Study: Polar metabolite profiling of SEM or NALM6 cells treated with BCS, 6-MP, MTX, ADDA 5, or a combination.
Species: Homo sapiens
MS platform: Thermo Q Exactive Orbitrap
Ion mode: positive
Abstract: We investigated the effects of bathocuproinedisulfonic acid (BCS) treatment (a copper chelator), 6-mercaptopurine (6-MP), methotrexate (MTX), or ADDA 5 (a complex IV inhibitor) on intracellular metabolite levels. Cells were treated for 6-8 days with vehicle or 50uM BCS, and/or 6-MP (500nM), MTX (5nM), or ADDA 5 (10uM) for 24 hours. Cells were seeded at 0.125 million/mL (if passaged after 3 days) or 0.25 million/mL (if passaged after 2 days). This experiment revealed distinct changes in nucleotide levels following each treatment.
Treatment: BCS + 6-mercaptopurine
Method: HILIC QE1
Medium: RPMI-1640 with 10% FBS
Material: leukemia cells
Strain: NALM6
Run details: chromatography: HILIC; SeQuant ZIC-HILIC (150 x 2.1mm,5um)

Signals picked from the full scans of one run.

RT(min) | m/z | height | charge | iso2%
2.52 | 269.112 | 2.5e6 | 1 | -
2.52 | 212.095 | 1.2e6 | - | -
2.54 | 366.075 | 3.8e7 | 1 | 4
2.54 | 195.122 | 9.7e6 | 1 | -
2.54 | 443.232 | 9.0e6 | 1 | 5
2.54 | 124.063 | 7.6e6 | 1 | -
2.54 | 192.159 | 6.9e6 | 1 | -
2.54 | 294.054 | 4.7e6 | 1 | -
2.54 | 340.113 | 3.2e6 | 1 | -
2.54 | 554.107 | 1.8e6 | 1 | -
2.54 | 176.081 | 1.8e6 | - | -
2.54 | 237.098 | 1.7e6 | - | -
2.54 | 278.113 | 1.3e6 | 1 | -
2.54 | 322.103 | 9.7e5 | - | -
2.57 | 355.113 | 2.5e7 | 1 | 2
2.57 | 137.071 | 8.9e6 | 1 | -
2.57 | 377.095 | 8.7e6 | 1 | -
2.57 | 250.118 | 6.7e6 | 1 | -
2.57 | 178.097 | 3.9e6 | 1 | -
2.57 | 269.099 | 3.4e6 | - | -
2.57 | 227.066 | 2.8e6 | 1 | -
2.57 | 206.092 | 2.4e6 | 1 | -
2.57 | 184.060 | 2.0e6 | - | -
2.57 | 212.055 | 1.8e6 | 1 | -
2.57 | 167.074 | 1.7e6 | - | -
2.57 | 417.020 | 1.3e6 | 1 | -
2.57 | 236.102 | 1.3e6 | - | -
2.57 | 295.092 | 1.2e6 | - | -
2.57 | 208.108 | 1.1e6 | - | -
2.57 | 179.081 | 1.1e6 | - | -
2.57 | 547.058 | 1.1e6 | - | -
2.60 | 114.091 | 3.1e6 | - | -
2.60 | 267.097 | 2.5e6 | 1 | -
2.60 | 210.069 | 2.4e6 | - | -
2.60 | 138.078 | 2.2e6 | - | -
2.60 | 167.089 | 1.9e6 | - | -
2.60 | 139.086 | 1.9e6 | - | -
2.60 | 190.097 | 1.5e6 | - | -
2.60 | 167.087 | 1.2e6 | - | -
2.62 | 124.090 | 1.2e6 | - | -
2.62 | 124.082 | 1.0e6 | - | -
2.62 | 124.082 | 9.8e5 | - | -
2.68 | 167.081 | 2.7e8 | 1 | -
2.68 | 149.071 | 2.7e7 | 1 | -
2.68 | 121.076 | 7.1e6 | 1 | -
2.68 | 136.063 | 2.8e6 | - | -
2.68 | 120.068 | 1.4e6 | - | -
2.68 | 341.141 | 1.2e6 | 1 | -
2.70 | 168.078 | 2.0e6 | - | -
2.70 | 217.081 | 1.3e6 | - | -
2.73 | 167.074 | 1.6e6 | - | -
2.76 | 169.097 | 1.1e7 | 1 | -
2.78 | 197.092 | 1.4e7 | 1 | -
2.78 | 125.071 | 7.4e6 | 1 | -
2.78 | 151.096 | 5.9e6 | 1 | -
2.78 | 266.113 | 3.4e6 | 1 | -
2.78 | 251.102 | 3.2e6 | 1 | -
2.78 | 189.113 | 2.5e6 | 1 | -
2.78 | 268.129 | 2.3e6 | 1 | -
2.78 | 227.102 | 1.6e6 | - | -
2.78 | 396.085 | 1.2e6 | - | -
2.78 | 351.064 | 1.2e6 | - | -
2.78 | 298.097 | 1.2e6 | - | -
2.78 | 168.123 | 1.2e6 | - | -
2.78 | 229.070 | 1.2e6 | - | -
2.78 | 194.092 | 9.9e5 | - | -
2.81 | 74.096 | 3.3e6 | - | -
2.81 | 470.031 | 2.1e6 | 1 | -
2.81 | 225.086 | 1.4e6 | - | -
2.81 | 199.107 | 1.3e6 | - | -
2.81 | 102.127 | 1.2e6 | - | -
2.84 | 183.076 | 1.2e7 | 1 | -
2.84 | 214.070 | 3.0e6 | 1 | -
2.84 | 283.092 | 1.2e6 | - | -
2.86 | 124.063 | 1.1e7 | 1 | -
2.86 | 256.092 | 2.9e6 | - | -
2.86 | 123.079 | 1.8e6 | - | -
2.86 | 212.102 | 1.5e6 | - | -
2.86 | 167.038 | 1.5e6 | - | -
2.86 | 418.070 | 1.3e6 | 1 | -
2.86 | 443.092 | 1.2e6 | 1 | -
2.86 | 156.076 | 1.0e6 | - | -
2.89 | 95.060 | 1.0e6 | - | -
2.94 | 155.081 | 2.4e7 | 1 | -
2.94 | 111.055 | 6.3e6 | 1 | -
2.97 | 186.076 | 1.3e7 | 1 | -
2.97 | 335.105 | 2.7e6 | - | -
2.97 | 297.107 | 2.4e6 | - | -
2.97 | 211.071 | 1.7e6 | - | -
2.97 | 394.124 | 1.3e6 | 1 | -
2.97 | 243.097 | 1.3e6 | - | -
2.97 | 327.118 | 1.2e6 | - | -
3.00 | 279.058 | 4.2e6 | 1 | -
3.00 | 325.102 | 2.9e6 | 1 | -
3.00 | 371.108 | 1.0e6 | - | -
3.02 | 166.097 | 5.3e7 | - | -
3.02 | 79.021 | 3.7e7 | 1 | 5
3.02 | 450.932 | 5.3e6 | 1 | 14
3.02 | 477.949 | 4.0e6 | 1 | 17
3.02 | 123.055 | 3.4e6 | 1 | -
3.02 | 228.097 | 3.1e6 | 1 | -
3.02 | 445.108 | 3.1e6 | 1 | -
3.02 | 466.907 | 2.8e6 | 1 | 21
3.02 | 382.070 | 1.5e6 | 1 | -
3.02 | 257.112 | 1.3e6 | - | -
3.02 | 271.092 | 1.1e6 | - | -
3.05 | 313.102 | 4.9e6 | 1 | -
3.05 | 373.123 | 4.0e6 | 1 | -
3.08 | 141.065 | 3.6e6 | 1 | -
3.08 | 168.065 | 2.0e6 | 1 | -
3.08 | 240.079 | 1.5e6 | - | -
3.08 | 201.086 | 1.4e6 | - | -
3.08 | 184.108 | 1.4e6 | - | -
3.08 | 220.117 | 1.3e6 | - | -
3.08 | 873.921 | 1.0e6 | 1 | 39
3.10 | 257.076 | 1.1e8 | 1 | 1
3.10 | 166.097 | 7.5e7 | - | -
3.10 | 445.977 | 5.6e7 | 1 | 13
3.10 | 213.086 | 1.3e7 | 1 | -
3.10 | 195.076 | 1.0e7 | 1 | -
3.10 | 83.060 | 3.4e6 | - | -
3.10 | 165.065 | 3.1e6 | 1 | -
3.10 | 177.065 | 2.6e6 | - | -
3.13 | 102.055 | 2.1e6 | - | -
3.16 | 99.079 | 2.0e6 | - | -
3.24 | 121.076 | 2.9e6 | - | -
3.24 | 120.068 | 2.3e6 | - | -
3.24 | 185.085 | 2.3e6 | - | -
3.24 | 186.089 | 2.0e6 | - | -
3.24 | 185.100 | 1.9e6 | - | -
3.24 | 139.086 | 1.2e6 | - | -
3.24 | 448.976 | 1.2e6 | - | -
3.24 | 329.097 | 1.0e6 | - | -
3.26 | 185.092 | 3.1e8 | 1 | -
3.26 | 167.081 | 4.1e7 | - | -
3.26 | 149.071 | 3.6e7 | 1 | -
3.26 | 196.060 | 2.4e6 | 1 | -
3.26 | 169.060 | 1.5e6 | - | -
3.29 | 125.084 | 3.2e6 | 1 | -
3.29 | 124.082 | 2.3e6 | - | -
3.29 | 100.063 | 1.8e6 | - | -
3.29 | 124.093 | 1.0e6 | - | -
3.32 | 190.097 | 8.5e6 | 1 | -
3.32 | 140.070 | 3.4e6 | - | -
3.32 | 341.097 | 1.7e6 | - | -
3.34 | 124.091 | 1.8e6 | - | -
3.34 | 124.090 | 1.7e6 | - | -
3.40 | 359.108 | 1.0e7 | 1 | 3
3.40 | 202.070 | 6.0e6 | 1 | -
3.40 | 171.076 | 5.2e6 | 1 | -
3.40 | 184.060 | 3.4e6 | 1 | -
3.40 | 170.081 | 3.0e6 | 1 | 14
3.40 | 260.112 | 1.8e6 | 1 | -
3.40 | 142.050 | 1.4e6 | - | -
3.40 | 153.065 | 1.3e6 | - | -
3.40 | 144.065 | 9.8e5 | - | -
3.42 | 156.076 | 1.1e6 | - | -
3.45 | 98.071 | 1.2e7 | - | -
3.45 | 123.079 | 3.8e6 | - | -
3.45 | 81.045 | 1.7e6 | - | -
3.48 | 166.097 | 1.4e8 | 1 | -
3.48 | 113.071 | 4.9e7 | 1 | -
3.48 | 215.102 | 2.1e7 | 1 | -
3.48 | 95.060 | 6.0e6 | 1 | -
3.48 | 167.094 | 1.4e6 | - | -
3.50 | 410.940 | 9.8e5 | 1 | -
3.53 | 343.113 | 2.2e7 | 1 | 2
3.53 | 127.086 | 7.7e6 | 1 | -
3.53 | 174.076 | 4.4e6 | 1 | -
3.53 | 253.104 | 1.7e6 | - | -
3.53 | 271.092 | 1.6e6 | 1 | -
3.53 | 287.123 | 1.2e6 | - | -
3.58 | 98.071 | 1.3e7 | 1 | -
3.58 | 100.063 | 2.1e6 | - | -
3.61 | 124.082 | 1.6e6 | - | -
3.66 | 125.090 | 6.2e6 | - | -
3.66 | 180.086 | 2.8e6 | - | -
3.69 | 232.081 | 5.2e7 | 1 | 1
3.69 | 214.070 | 4.6e6 | 1 | -
3.69 | 123.079 | 3.7e6 | - | -
3.69 | 127.086 | 3.5e6 | - | -
3.69 | 124.091 | 2.4e6 | - | -
3.69 | 157.097 | 2.1e6 | 1 | -
3.69 | 85.039 | 2.1e6 | - | -
3.69 | 304.299 | 1.7e6 | 1 | -
3.69 | 82.052 | 1.4e6 | - | -
3.69 | 140.034 | 1.2e6 | - | -
3.69 | 140.081 | 1.1e6 | - | -
3.71 | 172.060 | 4.3e6 | 1 | -
3.71 | 814.932 | 2.7e6 | - | -
3.79 | 124.087 | 3.2e8 | 1 | -
3.79 | 143.081 | 1.3e7 | 1 | -
3.79 | 176.113 | 1.2e7 | - | -
3.79 | 166.086 | 9.6e6 | 1 | -
3.79 | 120.080 | 7.1e6 | 1 | -
3.79 | 125.084 | 3.0e6 | - | -
3.79 | 104.070 | 2.0e6 | - | -
3.79 | 245.113 | 1.5e6 | - | -
3.79 | 175.110 | 1.1e6 | - | -
3.82 | 129.104 | 5.9e6 | - | -
3.82 | 124.093 | 1.2e6 | - | -
3.85 | 136.061 | 3.3e6 | - | -
3.85 | 172.106 | 1.4e6 | - | -
3.87 | 124.082 | 1.8e6 | - | -
3.90 | 100.063 | 2.8e6 | - | -
3.92 | 204.086 | 1.6e7 | 1 | 1
3.92 | 180.065 | 7.5e6 | 1 | -
3.92 | 130.050 | 1.9e6 | 1 | -
3.92 | 198.076 | 1.2e6 | - | -
3.98 | 117.085 | 4.9e6 | 1 | -
4.00 | 289.055 | 6.0e6 | 1 | -
4.00 | 230.113 | 4.0e6 | 1 | -
4.00 | 156.065 | 2.9e6 | 1 | -
4.00 | 132.102 | 1.2e6 | - | -
4.00 | 291.118 | 1.0e6 | 1 | -
4.00 | 301.102 | 1.0e6 | - | -
4.00 | 364.989 | 1.0e6 | - | -
4.16 | 184.060 | 2.3e6 | 1 | -
4.19 | 124.082 | 1.2e6 | - | -
4.22 | 201.086 | 2.7e7 | 1 | 1
4.22 | 157.060 | 5.9e6 | 1 | -
4.22 | 278.086 | 1.6e6 | 1 | -
4.24 | 183.076 | 7.3e6 | 1 | 2
4.24 | 120.065 | 2.2e6 | - | -
4.24 | 74.060 | 1.9e6 | - | -
4.24 | 125.071 | 1.8e6 | - | -
4.30 | 123.079 | 4.2e6 | - | -
4.30 | 82.052 | 1.4e6 | - | -
4.32 | 414.005 | 6.7e7 | 1 | 8
4.32 | 809.977 | 9.5e6 | 1 | 23
4.32 | 155.081 | 2.6e6 | - | -
4.32 | 378.968 | 1.3e6 | - | -
4.35 | 185.092 | 3.2e7 | 1 | -
4.35 | 148.060 | 1.4e7 | - | -
4.35 | 124.063 | 2.2e6 | 1 | -
4.40 | 186.076 | 5.3e7 | 1 | 1
4.40 | 173.092 | 1.9e7 | 1 | -
4.40 | 168.065 | 1.5e7 | 1 | -
4.40 | 138.055 | 4.6e6 | 1 | -
4.40 | 150.055 | 1.9e6 | 1 | -
4.43 | 275.123 | 1.0e6 | 1 | -
4.45 | 123.079 | 3.1e6 | - | -
4.45 | 82.052 | 1.1e6 | - | -
4.48 | 241.027 | 4.1e6 | 1 | -
4.48 | 255.043 | 2.3e6 | - | -
4.48 | 111.055 | 2.2e6 | - | -
4.48 | 125.084 | 2.0e6 | - | -
4.48 | 124.082 | 1.3e6 | - | -
4.48 | 395.971 | 1.3e6 | 1 | -
4.61 | 129.066 | 1.4e6 | - | -
4.67 | 438.059 | 2.0e7 | 1 | 3
4.67 | 415.098 | 9.0e6 | 1 | 3
4.67 | 287.087 | 7.2e6 | 1 | -
4.67 | 431.092 | 2.7e6 | 1 | -
4.67 | 285.071 | 2.4e6 | 1 | -
4.69 | 245.076 | 2.0e6 | 1 | -
4.69 | 215.066 | 1.3e6 | - | -
4.69 | 246.060 | 1.3e6 | - | -
4.72 | 418.960 | 2.4e6 | - | -
4.72 | 337.030 | 2.4e6 | 1 | 9
4.72 | 273.071 | 2.1e6 | 1 | -
4.72 | 358.124 | 1.2e6 | - | -
4.72 | 168.011 | 9.9e5 | - | -
4.74 | 132.102 | 2.5e7 | 1 | -
4.74 | 139.119 | 1.2e7 | - | -
4.74 | 118.086 | 8.5e6 | 1 | -
4.74 | 86.096 | 8.2e6 | 1 | -
4.74 | 92.110 | 3.0e6 | - | -
4.74 | 207.076 | 2.2e6 | 1 | -
4.77 | 231.097 | 9.4e6 | 1 | -
4.77 | 445.108 | 2.7e6 | 1 | -
4.77 | 192.086 | 1.7e6 | 1 | -
4.77 | 272.087 | 1.1e6 | - | -
4.80 | 104.070 | 3.8e6 | 1 | -
4.80 | 123.079 | 2.6e6 | - | -
4.80 | 262.092 | 2.1e6 | 1 | -
4.80 | 124.082 | 1.3e6 | - | -
4.80 | 245.065 | 1.1e6 | - | -
4.82 | 125.090 | 1.5e7 | - | -
4.82 | 98.071 | 1.1e7 | 1 | -
4.82 | 156.072 | 6.7e6 | - | -
4.82 | 125.084 | 2.4e6 | - | -
4.82 | 263.076 | 1.9e6 | 1 | -
4.82 | 81.045 | 1.4e6 | - | -
4.82 | 100.063 | 1.4e6 | - | -
4.82 | 85.039 | 1.0e6 | - | -
4.85 | 213.087 | 2.4e6 | 1 | -
4.88 | 158.044 | 2.0e6 | 1 | -
4.93 | 150.058 | 6.5e6 | 1 | 5
4.93 | 138.048 | 3.3e6 | - | -
4.93 | 133.031 | 1.2e6 | - | -
4.96 | 156.072 | 9.9e6 | - | -
4.96 | 127.061 | 1.1e6 | - | -
4.98 | 214.071 | 3.8e6 | 1 | -
4.98 | 88.076 | 1.7e6 | - | -
4.98 | 172.108 | 1.0e6 | - | -
5.01 | 188.070 | 2.7e6 | 1 | -
5.04 | 196.060 | 1.2e7 | 1 | -
5.04 | 199.107 | 1.3e6 | - | -
5.06 | 250.092 | 4.7e6 | 1 | -
5.06 | 173.055 | 1.0e6 | - | -
5.09 | 216.086 | 4.9e7 | 1 | 1
5.09 | 203.102 | 3.3e7 | 1 | 5
5.09 | 130.159 | 1.0e6 | 1 | -
5.12 | 198.076 | 3.4e6 | 1 | -
5.12 | 138.055 | 3.0e6 | 1 | -
5.12 | 180.065 | 1.6e6 | 1 | -
5.12 | 220.081 | 1.6e6 | - | -
5.20 | 124.082 | 1.2e6 | - | -
5.30 | 98.071 | 1.1e7 | - | -
5.30 | 125.090 | 9.8e6 | - | -
5.30 | 123.079 | 1.6e6 | - | -
5.30 | 137.071 | 1.4e6 | 1 | 28
5.30 | 380.090 | 1.3e6 | 1 | -
5.30 | 225.086 | 1.3e6 | 1 | -
5.30 | 176.091 | 1.2e6 | 1 | -
5.33 | 159.076 | 3.2e6 | 1 | -
5.41 | 141.066 | 4.9e6 | 1 | -
5.44 | 102.055 | 7.4e6 | 1 | -
5.44 | 90.055 | 1.6e6 | - | -
5.49 | 124.082 | 1.1e6 | - | -
5.57 | 125.090 | 5.9e6 | - | -
5.63 | 125.090 | 1.1e7 | - | -
5.63 | 118.086 | 5.2e6 | - | -
5.63 | 222.097 | 1.9e6 | 1 | -
5.63 | 125.084 | 1.6e6 | 1 | -
5.63 | 124.083 | 1.2e6 | - | -
5.63 | 124.091 | 1.0e6 | - | -
5.65 | 123.079 | 1.2e6 | - | -
5.68 | 124.099 | 1.8e6 | - | -
5.73 | 182.190 | 1.8e6 | 1 | -
5.73 | 300.068 | 1.3e6 | 1 | -
5.76 | 241.154 | 1.2e6 | 1 | -
5.79 | 124.099 | 1.5e6 | - | -
5.81 | 117.074 | 3.1e6 | - | -
5.87 | 178.122 | 3.1e6 | 1 | -
5.87 | 393.150 | 1.2e6 | 1 | -
5.89 | 117.074 | 2.9e6 | 1 | -
5.92 | 102.055 | 5.6e6 | - | -
5.95 | 158.154 | 5.0e6 | 1 | -
6.00 | 276.071 | 1.3e7 | 1 | 5
6.00 | 273.071 | 2.1e6 | - | -
6.00 | 347.108 | 1.3e6 | - | -
6.00 | 124.063 | 1.2e6 | - | -
6.00 | 391.134 | 1.1e6 | - | -
6.03 | 257.076 | 2.0e7 | 1 | 1
6.03 | 275.087 | 1.0e7 | 1 | -
6.03 | 157.060 | 8.3e6 | 1 | -
6.03 | 379.047 | 7.5e6 | 1 | 4
6.03 | 303.082 | 4.4e6 | 1 | -
6.03 | 229.081 | 4.0e6 | 1 | -
6.03 | 139.050 | 3.2e6 | 1 | -
6.03 | 167.038 | 2.6e6 | 1 | -
6.03 | 454.054 | 2.1e6 | 1 | -
6.03 | 387.103 | 1.5e6 | 1 | -
6.03 | 289.102 | 1.5e6 | - | -
6.03 | 358.124 | 1.5e6 | 1 | -
6.03 | 377.118 | 1.4e6 | - | -
6.03 | 213.087 | 1.3e6 | - | -
6.03 | 361.124 | 1.2e6 | - | -
6.03 | 211.071 | 1.0e6 | - | -
6.03 | 386.119 | 9.7e5 | - | -
6.05 | 120.065 | 1.1e8 | 1 | 1
6.05 | 116.070 | 5.7e7 | 1 | -
6.05 | 102.055 | 1.0e7 | 1 | -
6.05 | 122.084 | 7.4e6 | - | -
6.05 | 430.091 | 5.9e6 | 1 | -
6.05 | 84.044 | 3.8e6 | - | -
6.05 | 231.097 | 2.9e6 | - | -
6.05 | 217.081 | 2.8e6 | 1 | -
6.05 | 304.066 | 2.5e6 | - | -
6.05 | 103.039 | 1.9e6 | - | -
6.05 | 233.065 | 1.6e6 | - | -
6.05 | 187.071 | 1.4e6 | - | -
6.05 | 538.004 | 1.2e6 | 1 | -
6.05 | 127.050 | 1.2e6 | - | -
6.05 | 378.139 | 1.2e6 | - | -
6.05 | 70.065 | 1.1e6 | - | -
6.05 | 359.108 | 1.1e6 | - | -
6.05 | 228.061 | 1.0e6 | - | -
6.05 | 85.028 | 1.0e6 | - | -
6.08 | 382.134 | 1.7e6 | - | -
6.11 | 124.083 | 1.3e6 | - | -
6.13 | 362.085 | 1.5e6 | - | -
6.16 | 230.113 | 2.1e6 | - | -
6.16 | 165.054 | 1.6e6 | - | -
6.16 | 275.106 | 1.1e6 | - | -
6.19 | 124.087 | 2.2e8 | 1 | -
6.19 | 98.071 | 2.4e7 | 1 | -
6.19 | 99.079 | 4.4e6 | - | -
6.19 | 100.063 | 3.0e6 | - | -
6.19 | 125.084 | 2.6e6 | - | -
6.19 | 85.039 | 1.7e6 | - | -
6.19 | 81.045 | 1.4e6 | - | -
6.19 | 153.077 | 1.1e6 | - | -
6.24 | 256.092 | 1.0e8 | 1 | 1
6.24 | 232.081 | 1.9e7 | 1 | 1
6.24 | 263.076 | 1.6e7 | 1 | 2
6.24 | 212.103 | 1.1e7 | 1 | -
6.24 | 274.103 | 1.0e7 | - | -
